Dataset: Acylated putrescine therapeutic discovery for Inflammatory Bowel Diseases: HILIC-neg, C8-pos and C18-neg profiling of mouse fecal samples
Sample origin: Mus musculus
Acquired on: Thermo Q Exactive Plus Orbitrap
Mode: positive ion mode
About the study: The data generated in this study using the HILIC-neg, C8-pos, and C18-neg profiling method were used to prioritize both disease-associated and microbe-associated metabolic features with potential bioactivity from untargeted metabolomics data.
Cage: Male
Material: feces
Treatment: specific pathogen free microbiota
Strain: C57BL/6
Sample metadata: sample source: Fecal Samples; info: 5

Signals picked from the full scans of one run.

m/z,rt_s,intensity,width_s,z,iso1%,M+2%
373.273,230,3.4e7,3,1,25,4
355.263,230,1.5e7,3,1,26,3
567.317,230,4.1e6,3,1,37,7
426.321,230,4.5e7,5,1,27,4
839.563,230,5.3e6,3,1,53,17
381.311,230,2.5e6,5,1,26,-
277.179,230,2.4e6,5,1,20,-
391.284,231,1.5e7,4,1,24,4
431.276,231,1.2e7,5,1,27,4
221.117,231,3.5e6,3,1,14,-
494.347,232,3.9e6,3,1,32,5
386.289,232,2.4e6,3,1,20,-
288.289,232,3.9e7,6,1,18,2
228.196,232,1.8e7,3,1,15,1
296.219,232,5.1e6,3,1,17,-
242.211,232,2.9e6,3,1,13,-
230.248,233,5.1e6,6,1,16,-
513.318,233,2.1e6,6,1,32,8
337.234,233,1.1e7,5,1,20,2
279.231,233,9.2e6,4,1,20,2
297.242,233,9.2e6,3,1,21,2
315.253,233,5.6e6,3,1,21,3
272.258,234,1.0e7,3,1,17,2
244.263,234,2.7e6,8,1,17,-
630.442,235,1.5e7,4,1,34,8
456.331,235,4.9e6,3,1,28,6
304.284,236,6.7e6,6,1,19,2
304.299,236,3.2e6,3,1,22,-
430.888,237,4.4e6,4,1,11,82
428.891,237,2.3e6,4,1,11,-
442.352,237,5.2e6,3,1,29,5
375.289,238,2.5e6,5,1,27,4
410.326,239,4.0e6,5,1,27,4
343.154,239,2.2e6,4,1,22,-
343.295,239,5.0e6,5,1,21,3
688.483,240,1.0e7,4,1,37,9
335.219,240,4.2e6,7,1,20,-
295.226,240,2.5e6,13,1,21,-
330.263,240,2.5e6,7,-,-,-
357.278,240,8.3e6,8,1,26,4
277.179,241,3.7e6,4,1,18,-
299.161,241,3.9e6,4,1,21,-
302.305,241,1.9e7,6,1,20,2
351.253,242,2.3e6,5,-,-,-
279.159,243,1.3e7,5,1,18,2
301.141,243,2.3e6,6,1,18,-
293.211,245,3.0e6,6,1,20,-
746.525,245,5.0e6,5,1,40,-
317.324,245,2.7e6,9,1,11,-
316.321,246,1.3e7,9,-,-,-
258.279,247,9.5e6,6,1,18,2
328.321,247,4.0e6,7,1,20,3
298.274,247,2.8e6,3,1,20,-
332.331,251,2.7e6,3,1,25,-
408.310,251,2.2e6,4,1,26,-
411.300,252,3.3e6,5,2,43,-
332.315,252,2.6e6,7,1,21,-
317.208,253,6.1e6,5,1,19,-
295.226,253,2.2e7,4,1,20,2
277.216,253,1.2e7,5,1,21,2
318.300,253,2.5e6,3,1,21,-
399.250,254,1.8e7,4,1,20,3
297.203,254,4.0e6,3,1,16,-
300.289,256,1.1e7,4,1,20,2
322.271,256,7.1e6,4,1,18,2
282.279,256,5.6e6,3,1,20,2
330.209,256,2.4e6,6,1,19,-
279.231,259,1.7e7,5,1,20,2
330.336,259,5.6e7,7,1,21,2
440.321,259,3.4e6,6,2,47,-
237.221,260,2.6e6,4,1,19,-
255.231,260,5.0e6,5,1,19,-
395.276,260,4.7e6,6,1,21,-
302.305,263,1.1e7,4,1,19,2
324.287,263,4.9e6,3,1,19,2
286.310,264,7.8e6,8,1,19,2
410.326,266,6.0e7,3,1,27,4
357.278,266,3.8e7,3,1,25,4
415.281,266,8.3e6,3,1,25,4
375.289,266,4.4e6,3,1,26,5
424.341,266,3.6e6,3,1,32,6
785.591,266,6.9e6,2,1,53,16
807.573,266,5.7e6,2,1,55,16
279.231,267,1.3e7,3,1,19,-
297.242,267,9.7e6,3,1,19,3
319.224,267,6.5e6,4,1,18,3
321.239,268,8.9e6,5,1,19,2
263.236,268,4.7e6,5,1,20,-
535.381,268,2.2e6,5,2,50,-
281.247,268,1.5e7,5,1,20,2
316.284,268,2.4e6,5,1,19,-
469.342,268,2.3e6,6,1,20,-
356.352,268,1.3e7,8,1,25,3
299.258,268,5.3e6,5,-,-,-
546.400,270,9.4e6,8,1,33,7
590.426,270,4.6e6,8,1,36,-
326.269,270,2.3e6,6,1,22,-
458.347,271,1.7e7,7,1,28,4
502.373,271,1.4e7,7,1,31,-
414.321,271,1.4e7,7,1,26,4
